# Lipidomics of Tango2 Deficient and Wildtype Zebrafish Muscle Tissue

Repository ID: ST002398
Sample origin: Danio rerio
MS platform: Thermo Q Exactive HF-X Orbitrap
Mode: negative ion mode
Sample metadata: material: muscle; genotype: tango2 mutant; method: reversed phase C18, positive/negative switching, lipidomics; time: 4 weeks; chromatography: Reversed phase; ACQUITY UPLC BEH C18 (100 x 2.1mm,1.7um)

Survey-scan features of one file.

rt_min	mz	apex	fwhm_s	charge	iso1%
13.52	441.2527	1.8e5	12	-	-
13.52	201.8349	1.7e5	15	-	-
13.54	970.7509	1.5e6	7	1	69
13.54	831.8198	1.2e6	7	1	81
13.54	209.8337	2.3e5	19	-	-
13.54	381.0167	1.8e5	9	-	-
13.54	397.0099	1.8e5	13	-	-
13.56	1494.9573	1.1e6	33	-	-
13.56	863.5468	1.1e6	12	-	-
13.56	929.8932	2.7e5	7	-	-
13.58	918.7192	6.6e5	13	1	58
13.58	692.6586	6.5e5	7	1	49
13.58	724.6829	5.0e5	8	1	55
13.58	934.7077	4.8e5	5	1	68
13.58	961.7268	4.7e5	5	1	77
13.58	218.8977	4.3e5	16	-	-
13.58	1515.9339	3.2e5	17	-	-
13.58	1543.9658	3.0e5	21	-	-
13.58	374.2451	2.4e5	25	-	-
13.58	491.0492	2.0e5	37	-	-
13.58	356.9976	1.7e5	36	-	-
13.61	884.7132	1.5e6	8	1	62
13.61	708.6893	9.1e5	11	1	37
13.61	218.8883	5.5e5	9	-	-
13.61	680.0287	2.5e5	28	-	-
13.61	351.0073	2.1e5	16	-	-
13.61	283.0004	1.9e5	7	-	-
13.63	863.6000	4.7e5	15	-	-
13.63	266.1515	2.7e5	51	-	-
13.63	496.1031	2.6e5	8	-	-
13.63	755.6994	2.5e5	8	-	-
13.63	242.9866	2.2e5	5	-	-
13.63	344.9960	1.8e5	15	-	-
13.63	232.9840	1.4e5	15	-	-
13.65	1493.9510	1.3e6	37	-	-
13.65	864.5424	4.3e5	17	-	-
13.65	669.0517	3.2e5	47	-	-
13.65	802.5647	2.3e5	20	-	-
13.65	1017.8425	2.1e5	16	-	-
13.67	863.5249	1.3e6	9	-	-
13.67	815.8243	7.1e5	9	1	60
13.67	309.1740	4.4e5	217	-	-
13.67	862.5259	3.8e5	15	-	-
13.67	592.6129	3.8e5	21	-	-
13.67	895.1352	2.7e5	11	-	-
13.67	540.0371	2.6e5	17	-	-
13.67	449.0048	1.6e5	15	-	-
13.67	399.0063	1.5e5	9	-	-
13.67	279.0058	1.4e5	8	-	-
13.69	863.5089	1.1e6	17	-	-
13.69	882.7427	1.1e6	5	1	48
13.69	702.6787	3.9e5	5	-	-
13.69	901.8997	3.7e5	11	-	-
13.69	1265.9872	2.4e5	5	-	-
13.69	318.9999	1.6e5	9	-	-
13.72	915.7580	9.0e5	5	-	-
13.72	855.7354	6.4e5	5	-	-
13.72	748.6834	4.8e5	7	-	-
13.72	320.9967	3.2e5	106	-	-
13.72	664.6619	2.3e5	12	-	-
13.72	742.5394	2.2e5	23	-	-
13.74	301.6750	4.2e5	12	-	-
13.74	823.0744	2.5e5	12	-	-
13.74	1544.9698	2.5e5	16	-	-
13.74	807.6740	2.2e5	11	-	-
13.74	469.0100	1.4e5	12	-	-
13.76	958.7526	3.4e5	9	-	-
13.76	519.0255	2.2e5	8	-	-
13.76	375.0058	1.5e5	11	-	-
13.78	722.6694	1.6e6	7	1	48
13.78	1469.9517	1.3e6	44	1	83
13.78	676.6634	1.0e6	7	1	47
13.78	899.8817	5.2e5	5	-	-
13.78	917.8926	3.4e5	12	1	79
13.78	878.0789	2.3e5	37	-	-
13.81	738.7021	7.2e5	7	1	60
13.81	959.7542	3.6e5	8	-	-
13.81	216.9887	2.9e5	194	-	-
13.83	832.6756	8.0e5	5	1	64
13.83	1467.9353	6.1e5	41	1	90
13.83	1517.9499	5.6e5	40	1	74
13.83	1419.9368	3.5e5	41	1	90
13.83	932.7378	3.2e5	8	-	-
13.83	304.9839	2.1e5	9	-	-
13.83	228.9691	1.7e5	5	-	-
13.85	863.5561	8.2e5	8	-	-
13.85	1522.9854	7.2e5	36	-	-
13.85	913.8974	4.2e5	5	-	-
13.85	323.8112	2.9e5	37	-	-
13.85	358.9944	2.3e5	87	-	-
13.85	461.0218	1.5e5	12	-	-
13.87	862.6095	1.4e6	8	-	-
13.87	862.5596	2.9e5	8	-	-
13.87	235.9260	2.7e5	55	-	-
13.87	324.9907	2.3e5	19	-	-
13.90	207.8365	5.9e5	96	-	-
13.90	341.1087	2.8e5	37	-	-
13.90	254.9865	2.7e5	17	-	-
13.90	910.1426	2.3e5	7	-	-
13.92	257.8197	2.0e6	122	-	-
13.92	259.8162	9.8e5	36	-	-
13.92	319.8172	7.7e5	49	-	-
13.92	205.8395	6.5e5	20	-	-
13.92	605.6260	3.9e5	35	-	-
13.92	209.8336	2.6e5	8	-	-
13.92	203.8316	2.5e5	8	-	-
13.92	690.6815	2.4e5	8	-	-
13.92	218.9006	2.4e5	5	-	-
13.92	353.0033	1.9e5	19	-	-
13.92	318.9998	1.8e5	27	-	-
13.94	873.8676	1.1e6	5	1	86
13.94	722.7058	8.4e5	7	1	49
13.94	861.6796	7.3e5	5	-	-
13.94	792.5561	3.2e5	12	-	-
13.94	232.9314	2.5e5	16	-	-
13.94	226.9713	2.2e5	16	-	-
13.94	389.0043	2.0e5	19	-	-
13.96	862.6283	9.6e5	17	-	-
13.96	415.0177	2.7e5	48	-	-
13.96	206.9723	2.1e5	29	-	-
13.96	610.2048	1.8e5	13	-	-
13.96	581.5292	1.5e5	8	-	-
13.98	1471.9670	2.1e6	51	1	80
13.98	1519.9651	8.0e5	44	1	82
13.98	736.6835	3.5e5	11	-	-
13.98	1433.9526	2.6e5	19	-	-
13.98	308.9971	2.6e5	17	-	-
13.98	395.0112	2.5e5	96	-	-
13.98	828.5776	2.2e5	7	-	-
13.98	344.9965	1.8e5	9	-	-
13.98	599.0505	1.6e5	11	-	-
14.01	972.7665	8.4e5	9	1	59
14.01	946.7503	5.1e5	5	-	-
14.01	1421.9519	5.0e5	35	-	-
14.01	912.7439	3.0e5	5	-	-
14.01	365.0029	2.2e5	37	-	-
14.01	361.0091	2.2e5	8	-	-
14.03	619.6419	1.0e6	19	1	46
14.03	887.8812	5.2e5	5	-	-
14.03	823.0747	3.7e5	56	-	-
14.03	358.9939	2.6e5	15	-	-
14.03	203.7988	2.5e5	11	-	-
14.05	434.0261	2.5e5	52	-	-
14.05	793.0653	2.5e5	28	-	-
14.05	895.1353	2.4e5	8	-	-
14.05	478.9938	1.8e5	16	-	-
14.05	220.8452	1.5e5	13	-	-
14.07	863.5509	8.8e5	13	-	-
14.07	857.8713	6.1e5	7	1	60
14.07	826.5609	2.8e5	11	-	-
14.07	228.9893	2.5e5	29	-	-
14.07	921.1708	2.4e5	20	-	-
14.07	323.8114	1.9e5	9	-	-
14.07	296.9968	1.6e5	8	-	-
14.10	1479.9945	3.0e5	5	-	-
14.10	810.5331	2.6e5	5	-	-
14.10	297.1530	1.8e5	13	-	-
14.10	421.0108	1.8e5	16	-	-
14.10	408.9912	1.7e5	11	-	-
14.12	343.0189	1.7e5	12	-	-
14.14	1523.9959	8.2e5	36	1	70
14.14	864.7880	7.2e5	5	-	-
14.14	491.0487	2.3e5	9	-	-
14.14	353.0035	2.3e5	13	-	-
14.14	669.0513	2.1e5	13	-	-
14.14	289.0088	1.5e5	12	-	-
14.16	1499.9963	1.7e6	52	-	-
14.16	633.6575	7.1e5	33	1	66
14.16	218.8973	5.9e5	20	-	-
14.16	1422.9556	4.7e5	35	-	-
14.16	959.9416	4.0e5	5	-	-
14.16	227.7954	3.5e5	106	-	-
14.16	736.7218	3.4e5	5	-	-
14.16	824.5468	3.4e5	16	-	-
14.16	320.9965	3.1e5	60	-	-
14.16	420.9903	2.9e5	79	-	-
14.16	511.0381	2.9e5	15	-	-
14.16	235.9260	2.9e5	21	-	-
14.16	941.9306	2.8e5	8	-	-
14.16	1503.9940	2.7e5	29	-	-
14.16	324.9905	1.9e5	11	-	-
14.16	417.0164	1.7e5	12	-	-
14.16	317.0024	1.6e5	9	-	-
14.18	332.1129	2.9e5	62	-	-
14.18	1459.9684	2.6e5	21	-	-
14.18	736.4892	2.4e5	16	-	-
14.18	271.0000	1.8e5	8	-	-
14.21	862.6075	1.3e6	19	-	-
14.21	742.5397	4.0e5	27	-	-
14.21	1436.9719	3.8e5	19	-	-
14.21	802.5644	3.0e5	24	-	-
14.21	226.9713	2.5e5	15	-	-
14.21	855.0932	2.1e5	8	-	-
14.21	323.0130	1.9e5	9	-	-
14.21	356.9978	1.4e5	12	-	-
14.23	737.4967	4.0e5	13	-	-
14.23	224.8268	3.7e5	37	-	-
14.23	762.5081	3.3e5	45	-	-
14.23	1482.0088	2.7e5	16	-	-
14.23	397.2265	2.6e5	15	-	-
14.23	864.5576	2.4e5	8	-	-
14.25	471.0247	3.1e5	115	-	-
14.25	297.2434	2.3e5	17	-	-
14.25	955.9447	2.1e5	5	-	-
14.25	265.0093	1.9e5	12	-	-
14.25	279.0059	1.8e5	17	-	-
14.27	724.4882	4.7e5	15	2	83
14.27	680.0276	2.6e5	12	-	-
14.27	298.9935	2.0e5	16	-	-
14.30	533.7992	4.7e5	23	-	-
14.30	1435.9661	4.6e5	25	-	-
14.30	861.0548	3.4e5	25	-	-
14.30	738.5065	1.9e5	16	-	-
14.30	344.9962	1.9e5	12	-	-
14.30	1397.9529	1.8e5	12	-	-
14.30	488.9993	1.7e5	8	-	-
14.32	1501.0019	1.2e6	35	1	88
14.32	915.9143	1.1e6	7	1	62
14.32	1424.9718	6.1e5	29	-	-
14.32	431.0120	3.3e5	69	-	-
14.32	1443.9346	3.1e5	13	-	-
14.32	220.8449	2.8e5	21	-	-
14.32	232.9314	2.7e5	12	-	-
14.32	228.9893	2.2e5	12	-	-
14.34	750.7349	5.4e5	7	-	-
14.34	1485.9849	4.0e5	28	-	-
14.34	1456.9975	3.8e5	44	-	-
14.34	839.0920	2.5e5	20	-	-
14.34	354.9999	1.4e5	16	-	-
14.36	863.5495	1.1e6	9	-	-
14.36	1463.9975	4.7e5	52	-	-
14.36	1526.0063	4.3e5	43	1	70
14.36	861.6197	2.9e5	9	-	-
14.36	540.7891	2.4e5	40	-	-
14.36	323.8113	2.0e5	8	-	-
14.36	437.0219	1.7e5	9	-	-
14.39	301.6870	1.1e6	15	-	-
14.39	461.7929	2.7e5	28	-	-
14.41	647.6730	3.8e5	21	1	61
14.41	1459.9675	3.0e5	8	-	-
14.41	415.0174	2.6e5	19	-	-
14.41	248.9217	2.3e5	32	-	-
14.41	501.0359	2.2e5	13	-	-
14.41	361.0095	1.9e5	23	-	-
14.41	437.0037	1.9e5	8	-	-
14.43	1423.9681	6.8e5	28	-	-
14.43	837.0924	3.2e5	9	-	-
14.43	332.9969	3.2e5	71	-	-
14.43	680.0278	2.6e5	7	-	-
14.43	399.0064	2.3e5	59	-	-
14.43	392.9973	1.6e5	12	-	-
14.45	899.9199	3.8e5	5	-	-
14.45	491.0488	3.4e5	15	-	-
14.45	1465.0059	3.1e5	13	-	-
14.45	465.7868	2.9e5	15	-	-
14.45	857.8718	2.6e5	12	-	-
14.45	254.9864	2.0e5	16	-	-
14.45	358.9942	1.9e5	12	-	-
14.45	289.0093	1.6e5	5	-	-
14.47	661.6890	9.7e5	19	1	46
14.47	473.2831	2.8e5	32	-	-
14.47	432.1234	2.8e5	32	-	-
14.47	838.5572	2.2e5	11	-	-
14.50	1437.9820	4.3e5	37	1	86
14.50	379.0003	2.2e5	12	-	-
14.50	599.0507	1.9e5	9	-	-
14.50	218.9873	1.8e5	8	-	-
14.52	891.8148	1.8e6	5	1	54
14.52	321.8140	8.0e5	82	-	-
14.52	1455.9927	6.1e5	21	-	-
14.52	1461.9829	3.9e5	35	1	85
14.52	532.7998	2.8e5	66	-	-
14.52	385.0092	2.7e5	39	-	-
14.54	218.9030	4.6e5	39	-	-
14.54	301.8629	2.9e5	19	-	-
14.54	1436.9691	2.4e5	12	-	-
14.54	425.0224	2.2e5	17	-	-
14.56	862.6332	9.6e5	24	-	-
14.56	301.6711	5.6e5	16	-	-
14.56	796.0852	3.1e5	43	-	-
14.56	206.9725	2.3e5	17	-	-
14.56	274.9938	2.1e5	16	-	-
14.59	221.8426	1.8e6	102	-	-
14.59	863.5292	1.4e6	24	1	35
14.59	737.4957	4.7e5	7	-	-
14.59	895.1346	2.3e5	16	-	-
14.59	889.0690	2.1e5	12	-	-
14.59	258.8188	1.8e5	12	-	-
14.59	304.9834	1.6e5	13	-	-
14.61	231.9319	2.2e6	139	-	-
14.61	255.8227	2.0e6	100	-	-
14.61	675.7047	8.3e5	20	-	-
14.61	725.4950	4.5e5	21	-	-
14.61	1075.0765	4.1e5	27	-	-
14.61	789.5489	3.2e5	19	-	-
14.61	245.0794	3.2e5	27	-	-
14.61	201.8347	3.0e5	21	-	-
14.61	365.0031	2.8e5	24	-	-
14.61	209.8335	2.4e5	15	-	-
14.61	283.0001	2.0e5	13	-	-
14.61	1007.2622	1.9e5	8	-	-
14.61	296.9967	1.8e5	15	-	-
14.63	223.8390	4.0e5	59	-	-
14.63	1566.9705	3.7e5	209	-	-
14.63	249.9781	3.1e5	19	-	-
14.63	1666.9610	2.8e5	12	-	-
14.63	323.8113	2.7e5	15	-	-
14.63	246.9996	2.5e5	57	-	-
14.63	273.8273	1.5e5	5	-	-
14.65	725.6428	2.6e5	33	-	-
14.67	1478.0107	1.9e6	44	1	72
14.67	957.9635	7.4e5	7	-	-
14.67	1458.0063	5.6e5	15	-	-
14.67	1439.9970	4.3e5	15	-	-
14.67	910.1438	3.4e5	8	-	-
14.67	1505.0308	3.3e5	16	-	-
14.67	861.6259	2.9e5	11	-	-
14.67	248.9730	2.3e5	17	-	-
14.67	837.5505	2.3e5	7	-	-
14.67	610.2058	1.9e5	12	-	-
14.70	1426.9879	6.7e5	40	-	-
14.70	536.7946	4.1e5	155	-	-
14.70	451.0016	2.2e5	15	-	-
14.70	1435.9664	1.9e5	7	-	-
14.70	272.9963	1.8e5	13	-	-
14.70	321.2103	1.3e5	11	-	-
14.72	742.5386	2.2e5	12	-	-
14.72	344.9962	2.0e5	12	-	-
14.74	201.8020	1.7e6	205	-	-
14.74	248.9957	3.1e5	96	-	-
14.74	539.0316	2.9e5	84	-	-
14.74	439.0201	2.6e5	8	-	-
14.74	257.0028	2.0e5	9	-	-
14.76	481.0092	3.9e5	83	-	-
14.76	971.9768	3.9e5	7	-	-
14.76	899.9201	3.1e5	7	-	-
14.76	532.7996	2.7e5	20	-	-
14.76	228.9691	2.3e5	9	-	-
14.76	305.0025	2.0e5	20	-	-
14.76	423.0070	1.8e5	19	-	-
14.79	1425.9829	8.3e5	47	-	-
14.79	1504.0243	5.1e5	24	-	-
14.79	802.5652	3.1e5	5	-	-
14.79	415.0177	2.5e5	16	-	-
14.79	308.9972	2.3e5	8	-	-
14.79	269.0025	2.0e5	17	-	-
14.79	469.0290	1.6e5	20	-	-
14.81	862.6080	1.4e6	17	1	40
14.81	440.9968	3.3e5	65	-	-
14.81	341.1088	2.7e5	37	-	-
14.81	1482.0243	2.7e5	9	-	-
14.81	283.9453	1.9e5	27	-	-
14.83	863.5003	8.0e5	15	-	-
14.83	941.9664	5.1e5	5	-	-
14.83	1466.9847	3.5e5	16	-	-
14.83	385.0091	2.4e5	40	-	-
14.83	203.7989	2.3e5	15	-	-
14.83	365.0028	2.0e5	16	-	-
14.85	1480.0229	7.9e5	53	-	-
14.85	689.7189	3.5e5	23	-	-
14.85	343.0183	1.6e5	17	-	-
14.88	263.7722	4.2e5	67	-	-
14.88	837.0928	2.3e5	15	-	-
14.88	291.0064	2.3e5	7	-	-
14.88	204.9891	2.2e5	17	-	-
14.88	218.9074	1.8e5	13	-	-
14.90	919.8495	7.8e5	7	1	57
14.90	436.0273	2.6e5	41	-	-
14.90	725.6423	2.5e5	11	-	-
14.90	433.0101	1.9e5	11	-	-
14.90	540.0369	1.8e5	8	-	-
14.92	861.6214	3.7e5	37	-	-
14.92	401.0042	2.1e5	12	-	-
14.94	703.7350	1.0e6	13	1	44
14.94	299.8663	7.3e5	213	-	-
14.94	266.1513	2.8e5	73	-	-
14.94	395.0112	2.3e5	67	-	-
14.96	1454.0087	1.6e6	59	1	62
14.96	1427.9958	7.0e5	53	-	-
14.96	1666.9632	3.7e5	33	-	-
14.96	432.1235	2.7e5	182	-	-
14.96	254.9865	2.2e5	21	-	-
14.96	599.0504	2.0e5	16	-	-
14.96	356.9974	1.9e5	13	-	-
14.96	218.9877	1.9e5	13	-	-
14.99	218.8978	6.9e5	16	-	-
14.99	471.0245	3.1e5	133	-	-
14.99	434.0259	3.0e5	51	-	-
14.99	1505.0305	2.8e5	23	-	-
15.01	1000.0067	5.6e5	5	1	74
15.01	1446.9519	3.3e5	11	-	-
15.01	232.9315	3.2e5	29	-	-
15.01	1465.0038	2.7e5	20	-	-
15.01	323.8110	2.6e5	15	-	-
15.01	1441.0008	2.6e5	23	-	-
15.01	220.8452	1.7e5	24	-	-
15.03	1481.0310	5.9e5	40	1	43
15.03	501.0158	3.3e5	285	-	-
15.03	1424.9712	3.1e5	15	-	-
15.03	324.9903	2.7e5	41	-	-
